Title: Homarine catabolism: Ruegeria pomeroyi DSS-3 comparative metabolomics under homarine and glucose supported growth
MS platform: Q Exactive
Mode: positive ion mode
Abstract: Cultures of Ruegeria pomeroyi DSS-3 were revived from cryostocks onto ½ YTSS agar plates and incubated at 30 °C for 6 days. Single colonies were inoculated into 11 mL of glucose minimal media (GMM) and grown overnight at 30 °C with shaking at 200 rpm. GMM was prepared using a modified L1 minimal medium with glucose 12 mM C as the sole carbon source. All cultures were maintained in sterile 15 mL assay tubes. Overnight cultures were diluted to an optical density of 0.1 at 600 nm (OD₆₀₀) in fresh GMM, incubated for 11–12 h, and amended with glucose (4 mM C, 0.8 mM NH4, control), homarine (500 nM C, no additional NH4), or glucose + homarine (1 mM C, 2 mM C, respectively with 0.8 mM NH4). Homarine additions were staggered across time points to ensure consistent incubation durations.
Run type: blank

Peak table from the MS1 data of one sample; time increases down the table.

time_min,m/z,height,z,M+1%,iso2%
24.09,153.066,2.1e4,-,-,-
24.09,77.039,1.7e4,-,-,-
24.09,164.136,1.5e4,-,-,-
24.11,256.976,2.2e4,-,-,-
24.11,107.061,2.2e4,-,-,-
24.11,71.050,1.8e4,-,-,-
24.11,112.112,1.7e4,-,-,-
24.11,184.057,1.6e4,-,-,-
24.12,125.038,9.4e4,-,-,-
24.12,136.950,9.3e4,-,-,-
24.12,221.071,2.2e4,-,-,-
24.12,225.207,2.0e4,-,-,-
24.12,196.119,1.6e4,-,-,-
24.14,183.078,3.2e4,-,-,-
24.14,184.037,2.8e4,-,-,-
24.14,237.001,2.7e4,-,-,-
24.14,195.088,2.6e4,-,-,-
24.14,97.065,2.3e4,-,-,-
24.14,123.007,2.0e4,-,-,-
24.14,169.046,2.0e4,-,-,-
24.14,152.071,1.9e4,-,-,-
24.14,303.929,1.3e4,-,-,-
24.16,239.932,3.5e4,-,-,-
24.16,215.028,1.9e4,-,-,-
24.16,84.912,1.5e4,-,-,-
24.17,144.102,2.6e4,-,-,-
24.17,152.118,2.1e4,-,-,-
24.17,104.084,2.0e4,-,-,-
24.17,149.117,1.8e4,-,-,-
24.17,169.072,1.7e4,-,-,-
24.17,204.124,1.6e4,-,-,-
24.19,140.021,7.8e4,-,-,-
24.19,215.974,2.0e4,-,-,-
24.19,141.014,1.6e4,-,-,-
24.20,277.924,3.8e4,-,-,-
24.20,61.050,2.3e4,-,-,-
24.20,188.128,2.1e4,-,-,-
24.22,153.958,1.9e4,-,-,-
24.22,100.059,1.6e4,-,-,-
24.22,219.971,1.6e4,-,-,-
24.22,181.122,1.5e4,-,-,-
24.22,238.898,1.4e4,-,-,-
24.23,167.107,2.8e4,-,-,-
24.23,128.107,2.5e4,-,-,-
24.23,99.067,2.0e4,-,-,-
24.23,172.959,1.8e4,-,-,-
24.23,283.954,1.7e4,-,-,-
24.25,143.048,6.5e4,-,-,-
24.25,296.926,3.4e4,-,-,-
24.25,150.128,1.9e4,-,-,-
24.25,126.078,1.6e4,-,-,-
24.25,154.044,1.5e4,-,-,-
24.25,122.970,1.4e4,-,-,-
24.26,154.948,3.0e4,-,-,-
24.26,139.050,2.6e4,-,-,-
24.26,125.096,2.0e4,-,-,-
24.26,255.942,1.9e4,-,-,-
24.26,186.113,1.4e4,-,-,-
24.28,139.098,1.4e5,-,-,-
24.28,125.038,9.2e4,-,-,-
24.28,61.051,2.5e4,-,-,-
24.28,220.925,2.0e4,-,-,-
24.28,164.107,1.5e4,-,-,-
24.30,124.041,9.0e4,-,-,-
24.30,118.035,5.2e4,-,-,-
24.30,101.985,2.9e4,-,-,-
24.30,452.881,2.6e4,-,-,-
24.30,96.024,2.4e4,-,-,-
24.30,150.091,2.1e4,-,-,-
24.30,142.055,2.0e4,-,-,-
24.30,252.871,1.7e4,-,-,-
24.31,109.065,2.5e4,-,-,-
24.31,123.067,2.0e4,-,-,-
24.31,199.006,1.6e4,-,-,-
24.31,112.932,1.5e4,-,-,-
24.33,155.994,2.7e4,-,-,-
24.33,114.968,2.3e4,-,-,-
24.33,303.903,2.0e4,-,-,-
24.33,136.947,2.0e4,-,-,-
24.34,275.928,2.2e4,-,-,-
24.34,96.081,1.8e4,-,-,-
24.34,238.035,1.5e4,-,-,-
24.36,112.062,1.1e5,-,-,-
24.36,120.056,4.0e4,-,-,-
24.36,158.154,2.5e4,-,-,-
24.36,104.908,2.1e4,-,-,-
24.36,157.123,1.9e4,-,-,-
24.38,125.038,9.1e4,-,-,-
24.38,151.035,4.7e4,-,-,-
24.38,70.041,3.4e4,-,-,-
24.38,86.097,3.0e4,-,-,-
24.38,92.071,2.1e4,-,-,-
24.38,413.884,1.7e4,-,-,-
24.39,123.055,8.3e4,-,-,-
24.39,155.982,6.6e4,-,-,-
24.39,157.086,2.5e4,-,-,-
24.39,199.169,2.3e4,-,-,-
24.39,158.081,2.2e4,-,-,-
24.39,108.045,2.2e4,-,-,-
24.41,84.081,1.7e4,-,-,-
24.42,140.997,3.5e4,-,-,-
24.42,229.144,2.9e4,-,-,-
24.42,274.994,2.9e4,-,-,-
24.42,172.097,2.5e4,-,-,-
24.42,151.112,2.4e4,-,-,-
24.42,140.972,2.4e4,-,-,-
24.42,234.918,2.3e4,-,-,-
24.42,96.024,2.2e4,-,-,-
24.42,124.004,1.8e4,-,-,-
24.42,115.076,1.8e4,-,-,-
24.44,122.007,1.1e5,-,-,-
24.44,197.009,1.0e5,-,-,-
24.44,143.011,4.9e4,-,-,-
24.44,219.983,3.1e4,-,-,-
24.44,227.274,2.6e4,-,-,-
24.44,144.102,2.4e4,-,-,-
24.44,102.022,2.2e4,-,-,-
24.44,184.057,2.2e4,-,-,-
24.44,89.080,2.1e4,-,-,-
24.44,113.035,2.0e4,-,-,-
24.44,193.109,2.0e4,-,-,-
24.44,93.070,1.7e4,-,-,-
24.45,137.050,9.6e4,-,-,-
24.45,213.099,5.7e4,-,-,-
24.45,85.052,5.6e4,-,-,-
24.45,154.061,3.2e4,-,-,-
24.45,142.086,2.3e4,-,-,-
24.45,145.934,2.1e4,-,-,-
24.45,176.103,2.1e4,-,-,-
24.45,134.081,2.1e4,-,-,-
24.45,202.918,1.5e4,-,-,-
24.47,257.968,3.4e4,-,-,-
24.47,61.050,2.9e4,-,-,-
24.47,208.039,2.4e4,-,-,-
24.47,304.248,2.2e4,-,-,-
24.47,121.076,2.2e4,-,-,-
24.47,196.017,2.2e4,-,-,-
24.47,151.072,2.1e4,-,-,-
24.47,204.124,1.9e4,-,-,-
24.47,171.138,1.8e4,-,-,-
24.47,196.119,1.6e4,-,-,-
24.48,125.038,1.1e5,-,-,-
24.48,181.048,6.5e4,-,-,-
24.48,82.014,5.5e4,-,-,-
24.48,252.046,4.6e4,-,-,-
24.48,120.045,3.2e4,-,-,-
24.48,132.102,2.6e4,-,-,-
24.48,256.166,2.4e4,-,-,-
24.48,185.117,1.8e4,-,-,-
24.50,236.897,7.9e4,-,-,-
24.50,141.077,7.0e4,-,-,-
24.50,220.920,4.8e4,-,-,-
24.50,136.062,4.3e4,-,-,-
24.50,143.997,3.3e4,-,-,-
24.50,215.974,3.0e4,-,-,-
24.50,98.080,2.9e4,-,-,-
24.50,159.008,2.9e4,-,-,-
24.50,135.102,2.5e4,-,-,-
24.50,160.023,2.4e4,-,-,-
24.51,135.077,1.3e5,-,-,-
24.51,159.062,7.2e4,-,-,-
24.51,125.986,3.6e4,-,-,-
24.51,161.092,3.4e4,-,-,-
24.51,239.028,3.3e4,-,-,-
24.51,82.027,3.2e4,-,-,-
24.51,128.107,2.1e4,-,-,-
24.51,279.159,2.1e4,-,-,-
24.53,227.276,3.5e4,-,-,-
24.53,111.081,3.0e4,-,-,-
24.53,340.915,2.6e4,-,-,-
24.53,141.054,2.5e4,-,-,-
24.53,140.017,2.5e4,-,-,-
24.53,104.084,2.4e4,-,-,-
24.53,99.069,1.5e4,-,-,-
24.53,140.101,1.4e4,-,-,-
24.54,123.055,7.5e4,-,-,-
24.54,122.045,3.1e4,-,-,-
24.54,97.065,2.8e4,-,-,-
24.54,96.081,2.8e4,-,-,-
24.54,102.068,2.4e4,-,-,-
24.54,452.882,2.1e4,-,-,-
24.54,169.046,2.1e4,-,-,-
24.54,76.065,2.0e4,-,-,-
24.54,161.999,1.9e4,-,-,-
24.56,151.098,1.0e5,-,-,-
24.56,144.113,9.7e4,-,-,-
24.56,239.964,3.0e4,-,-,-
24.56,199.119,2.3e4,-,-,-
24.56,188.128,2.0e4,-,-,-
24.56,186.149,2.0e4,-,-,-
24.56,125.108,1.8e4,-,-,-
24.56,177.077,1.7e4,-,-,-
24.57,216.012,3.1e4,-,-,-
24.57,86.073,2.5e4,-,-,-
24.57,152.128,2.4e4,-,-,-
24.59,125.096,2.8e4,-,-,-
24.61,179.061,9.0e4,-,-,-
24.61,179.010,7.1e4,-,-,-
24.61,261.946,4.9e4,-,-,-
24.61,184.075,3.7e4,-,-,-
24.61,281.921,3.6e4,-,-,-
24.61,234.918,3.0e4,-,-,-
24.61,108.081,3.0e4,-,-,-
24.61,158.129,2.9e4,-,-,-
24.61,144.066,2.8e4,-,-,-
24.61,195.124,2.6e4,-,-,-
24.61,220.925,2.5e4,-,-,-
24.61,102.128,2.4e4,-,-,-
24.61,158.031,2.3e4,-,-,-
24.61,169.072,2.3e4,-,-,-
24.62,92.035,1.0e5,-,-,-
24.62,111.040,7.2e4,-,-,-
24.62,134.013,6.6e4,-,-,-
24.62,216.095,4.7e4,-,-,-
24.62,200.088,3.5e4,-,-,-
24.62,90.526,3.2e4,-,-,-
24.62,123.081,2.6e4,-,-,-
24.62,304.248,2.3e4,-,-,-
24.62,150.128,2.1e4,-,-,-
24.62,60.054,1.7e4,-,-,-
24.64,273.960,3.7e4,-,-,-
24.64,239.932,2.9e4,-,-,-
24.64,251.978,2.6e4,-,-,-
24.64,114.968,2.5e4,-,-,-
24.64,112.040,2.4e4,-,-,-
24.64,200.034,2.3e4,-,-,-
24.64,126.078,1.9e4,-,-,-
24.64,101.108,1.9e4,-,-,-
24.65,211.952,4.4e4,-,-,-
24.65,123.075,2.8e4,-,-,-
24.65,237.993,2.4e4,-,-,-
24.65,195.088,2.3e4,-,-,-
24.65,187.978,2.3e4,-,-,-
24.65,252.144,2.1e4,-,-,-
24.67,260.912,3.6e4,-,-,-
24.67,99.532,3.5e4,-,-,-
24.67,274.944,3.1e4,-,-,-
24.67,226.180,2.5e4,-,-,-
24.67,256.976,2.3e4,-,-,-
24.67,240.998,2.1e4,-,-,-
24.68,120.024,1.3e5,-,-,-
24.68,344.955,3.8e4,-,-,-
24.68,124.097,3.4e4,-,-,-
24.68,111.081,3.3e4,-,-,-
24.68,91.055,3.1e4,-,-,-
24.68,173.081,2.6e4,-,-,-
24.68,104.908,2.5e4,-,-,-
24.68,343.896,2.5e4,-,-,-
24.68,158.154,2.2e4,-,-,-
24.68,154.086,2.1e4,-,-,-
24.68,121.076,2.1e4,-,-,-
24.68,110.080,1.8e4,-,-,-
24.70,185.024,3.9e4,-,-,-
24.70,60.082,1.7e4,-,-,-
24.72,123.117,2.8e4,-,-,-
24.72,74.072,2.4e4,-,-,-
24.72,252.871,1.7e4,-,-,-
24.73,171.959,1.0e5,-,-,-
24.73,183.102,2.7e4,-,-,-
24.73,108.045,2.3e4,-,-,-
24.73,113.035,2.1e4,-,-,-
24.73,132.966,1.7e4,-,-,-
24.75,104.090,1.3e5,-,-,-
24.75,195.974,7.4e4,-,-,-
24.75,168.946,4.1e4,-,-,-
24.75,150.066,3.0e4,-,-,-
24.75,122.045,3.0e4,-,-,-
24.75,101.026,2.6e4,-,-,-
24.75,151.112,2.4e4,-,-,-
24.75,122.547,1.9e4,-,-,-
24.75,277.098,1.9e4,-,-,-
24.75,121.086,1.9e4,-,-,-
24.76,136.950,1.1e5,-,-,-
24.76,268.893,7.1e4,-,-,-
24.76,302.869,3.6e4,-,-,-
24.76,259.148,2.5e4,-,-,-
24.76,127.075,2.4e4,-,-,-
24.76,199.169,1.8e4,-,-,-
24.78,163.033,4.6e4,-,-,-
24.78,195.065,3.2e4,-,-,-
24.78,123.100,2.9e4,-,-,-
24.78,161.999,2.0e4,-,-,-
24.78,154.072,1.7e4,-,-,-
24.80,186.944,9.3e4,-,-,-
24.80,233.968,4.5e4,-,-,-
24.80,173.993,3.2e4,-,-,-
24.80,172.958,2.6e4,-,-,-
24.80,86.073,2.5e4,-,-,-
24.80,263.911,2.3e4,-,-,-
24.80,131.045,2.2e4,-,-,-
24.80,204.124,2.2e4,-,-,-
24.80,108.058,2.1e4,-,-,-
24.80,156.102,2.1e4,-,-,-
24.80,293.005,1.7e4,-,-,-
24.82,94.046,4.7e4,-,-,-
24.82,138.034,4.7e4,-,-,-
24.82,143.997,3.7e4,-,-,-
24.82,226.936,3.6e4,-,-,-
24.82,218.949,3.1e4,-,-,-
24.82,124.076,2.6e4,-,-,-
24.82,311.945,2.1e4,-,-,-
24.83,170.925,5.6e4,-,-,-
24.83,122.060,3.1e4,-,-,-
24.83,284.867,2.7e4,-,-,-
24.83,154.044,1.9e4,-,-,-
24.83,184.037,1.4e4,-,-,-
24.85,120.085,1.3e5,-,-,-
24.85,127.048,6.8e4,-,-,-
24.85,296.926,3.3e4,-,-,-
24.85,196.017,2.9e4,-,-,-
24.85,104.084,2.9e4,-,-,-
24.85,137.071,2.5e4,-,-,-
24.85,113.035,2.5e4,-,-,-
24.85,284.988,2.2e4,-,-,-
24.85,255.942,2.1e4,-,-,-
24.85,123.075,2.0e4,-,-,-
24.85,77.043,1.6e4,-,-,-
24.86,106.050,6.6e4,-,-,-
24.86,373.945,2.8e4,-,-,-
24.86,155.056,2.7e4,-,-,-
24.86,199.119,2.4e4,-,-,-
24.86,219.930,2.4e4,-,-,-
24.86,150.066,2.3e4,-,-,-
24.86,452.882,2.2e4,-,-,-
24.86,172.097,2.0e4,-,-,-
24.88,120.973,8.3e4,-,-,-
24.88,142.052,4.9e4,-,-,-
24.88,174.001,4.5e4,-,-,-
24.88,99.532,2.7e4,-,-,-
24.88,157.086,2.3e4,-,-,-
24.89,180.940,3.7e4,-,-,-
24.89,76.065,2.2e4,-,-,-
24.89,188.942,2.1e4,-,-,-
24.89,419.915,2.0e4,-,-,-
24.89,112.040,1.8e4,-,-,-
24.89,186.961,1.6e4,-,-,-
24.89,256.984,1.5e4,-,-,-
24.91,150.027,2.6e4,-,-,-
24.91,225.207,2.6e4,-,-,-
24.91,112.932,2.4e4,-,-,-
24.91,102.022,2.2e4,-,-,-
24.91,303.903,2.2e4,-,-,-
24.91,308.885,2.1e4,-,-,-
24.92,60.058,8.0e4,-,-,-
24.92,175.039,4.8e4,-,-,-
24.92,279.159,3.1e4,-,-,-
24.92,167.107,2.6e4,-,-,-
24.92,256.166,2.2e4,-,-,-
24.94,109.065,1.8e4,-,-,-
24.97,165.114,1.3e5,-,-,-
24.97,158.129,1.1e5,-,-,-
24.97,94.066,1.0e5,-,-,-
24.97,169.109,1.0e5,-,-,-
